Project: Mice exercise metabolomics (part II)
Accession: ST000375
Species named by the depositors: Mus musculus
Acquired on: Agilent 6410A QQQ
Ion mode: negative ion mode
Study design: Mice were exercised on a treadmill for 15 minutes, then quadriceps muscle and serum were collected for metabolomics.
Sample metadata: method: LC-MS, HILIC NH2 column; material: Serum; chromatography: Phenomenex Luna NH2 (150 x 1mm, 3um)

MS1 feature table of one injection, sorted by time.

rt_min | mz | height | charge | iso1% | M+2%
17.29 | 490.769 | 1.5e3 | - | - | -
17.29 | 190.894 | 1.3e3 | - | - | -
17.29 | 546.722 | 1.0e3 | - | - | -
17.31 | 158.928 | 2.5e3 | - | - | -
17.31 | 546.727 | 1.1e3 | - | - | -
17.32 | 310.879 | 1.4e3 | - | - | -
17.34 | 252.850 | 2.1e3 | - | - | -
17.34 | 312.819 | 1.7e3 | - | - | -
17.34 | 274.867 | 1.6e3 | - | - | -
17.36 | 212.905 | 2.8e3 | - | - | -
17.37 | 134.928 | 3.8e3 | - | - | -
17.37 | 156.939 | 3.1e3 | - | - | -
17.37 | 178.973 | 1.6e3 | - | - | -
17.39 | 229.014 | 2.2e3 | - | - | -
17.41 | 747.078 | 2.9e3 | 1 | 28 | -
17.41 | 604.070 | 2.3e3 | - | - | -
17.41 | 294.886 | 1.8e3 | - | - | -
17.41 | 588.076 | 1.1e3 | - | - | -
17.42 | 880.017 | 1.0e3 | - | - | -
17.44 | 982.015 | 3.2e3 | - | - | -
17.44 | 633.128 | 2.6e3 | 1 | 31 | -
17.44 | 687.058 | 2.5e3 | 1 | 26 | 36
17.44 | 785.033 | 1.9e3 | - | - | -
17.44 | 250.861 | 1.7e3 | - | - | -
17.44 | 671.083 | 1.1e3 | - | - | -
17.46 | 497.986 | 3.4e3 | 1 | 25 | -
17.46 | 350.853 | 2.7e3 | 1 | 19 | -
17.46 | 181.017 | 2.1e3 | - | - | -
17.46 | 141.020 | 1.9e3 | - | - | -
17.46 | 460.030 | 1.6e3 | - | - | -
17.46 | 310.885 | 1.6e3 | - | - | -
17.46 | 440.029 | 1.3e3 | - | - | -
17.47 | 573.292 | 3.2e3 | 1 | 25 | -
17.47 | 384.036 | 2.6e3 | - | - | -
17.47 | 157.129 | 2.2e3 | - | - | -
17.47 | 535.943 | 1.4e3 | - | - | -
17.47 | 482.011 | 1.2e3 | - | - | -
17.47 | 190.899 | 1.0e3 | - | - | -
17.47 | 880.023 | 1.0e3 | - | - | -
17.49 | 116.965 | 2.1e3 | - | - | -
